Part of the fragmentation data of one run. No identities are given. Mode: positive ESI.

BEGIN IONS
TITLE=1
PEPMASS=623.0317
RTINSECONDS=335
125.9619 4
287.9346 4
289.9299 7
290.9139 4
329.9480 4
331.9439 10
351.9505 7
353.9480 5
373.9552 4
393.9637 19
413.9699 11
415.9662 9
455.9821 17
457.9798 5
475.9895 18
477.9852 32
540.0040 88
541.0078 11
558.0153 28
623.0313 100
END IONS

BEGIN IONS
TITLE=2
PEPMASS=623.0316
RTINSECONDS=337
125.9621 5
269.9210 4
287.9342 4
289.9297 6
329.9457 4
331.9421 11
333.9374 4
351.9511 8
353.9461 4
373.9538 5
393.9635 19
413.9704 13
415.9653 11
455.9821 16
457.9775 7
475.9886 19
477.9846 33
478.9839 5
540.0038 88
541.0052 11
558.0153 28
623.0310 100
END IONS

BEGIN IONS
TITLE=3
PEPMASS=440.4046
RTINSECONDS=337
83.0489 5
85.0293 7
102.0578 11
105.0385 8
107.0527 6
133.0705 5
145.0739 9
173.1077 7
187.1246 6
191.1566 5
211.1307 6
213.1447 5
215.1247 5
237.1479 6
283.2483 71
284.2512 8
300.2757 17
340.2673 6
340.3123 100
341.3134 38
438.1957 6
440.4030 56
END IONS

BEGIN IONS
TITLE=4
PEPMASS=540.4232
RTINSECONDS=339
95.0512 4
102.0585 9
123.0868 18
124.0891 5
135.0875 4
241.1253 4
256.2462 5
283.2491 32
284.2548 6
340.3102 100
341.3139 23
366.3274 5
540.4240 19
END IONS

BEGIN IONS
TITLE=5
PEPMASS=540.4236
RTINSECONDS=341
102.0583 13
121.0709 4
123.0879 8
124.0898 5
133.0730 7
135.0891 5
147.0905 7
256.2431 5
283.2499 32
300.2775 5
340.3112 100
341.3107 30
342.3171 6
366.3315 7
367.3293 5
537.3364 5
540.4224 30
END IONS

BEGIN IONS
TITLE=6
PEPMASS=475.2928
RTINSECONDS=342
91.0207 5
133.0736 7
147.0899 6
161.0692 4
251.0303 100
252.0329 13
269.0430 5
307.0969 87
308.1007 17
363.1636 67
364.1667 19
419.2307 5
473.3481 6
END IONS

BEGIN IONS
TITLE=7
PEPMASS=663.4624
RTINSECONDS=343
97.0682 2
107.0537 3
119.0556 3
135.0889 3
149.1085 3
177.0689 2
184.0531 6
217.1424 3
235.1531 3
277.2041 2
285.1669 3
287.1758 2
291.2189 3
349.1894 4
351.1015 2
353.2350 3
423.2734 3
571.4575 3
627.3892 2
660.4214 5
661.4191 11
663.4655 100
END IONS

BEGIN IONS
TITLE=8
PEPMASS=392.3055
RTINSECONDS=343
80.9834 5
81.0367 5
93.9920 5
108.0092 6
149.0676 5
163.0872 4
164.0802 12
192.1136 4
262.1631 100
263.1642 13
374.2932 5
END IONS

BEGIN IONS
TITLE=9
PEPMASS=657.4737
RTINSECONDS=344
121.0726 6
149.1069 11
173.1090 4
175.1247 4
203.0849 6
259.1535 100
260.1573 16
547.4515 5
575.4426 6
593.4544 7
611.4629 7
612.4719 4
655.4083 4
655.4459 5
END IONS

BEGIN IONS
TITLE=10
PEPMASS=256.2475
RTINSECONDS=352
74.0222 3
88.0398 8
102.0585 10
116.0763 3
256.2478 100
END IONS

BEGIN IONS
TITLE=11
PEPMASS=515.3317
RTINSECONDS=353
95.0508 2
121.0709 3
149.1060 5
163.1221 3
191.1586 5
219.0419 3
227.1110 2
256.2474 7
283.2480 4
299.1895 3
479.3517 2
498.3266 3
512.5021 5
513.3085 5
513.3412 5
513.3885 2
513.5049 2
515.3305 100
END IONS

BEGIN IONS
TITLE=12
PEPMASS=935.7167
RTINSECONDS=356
479.3444 100
480.3482 28
481.2877 23
481.3535 8
482.2947 6
497.3561 6
933.5975 7
END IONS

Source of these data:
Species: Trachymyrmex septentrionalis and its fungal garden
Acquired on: impact HD
Extract: dichloromethane:methanol 2:1
Latitude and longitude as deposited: 34.93 N, 79.35 W
Material: fungus garden
Study: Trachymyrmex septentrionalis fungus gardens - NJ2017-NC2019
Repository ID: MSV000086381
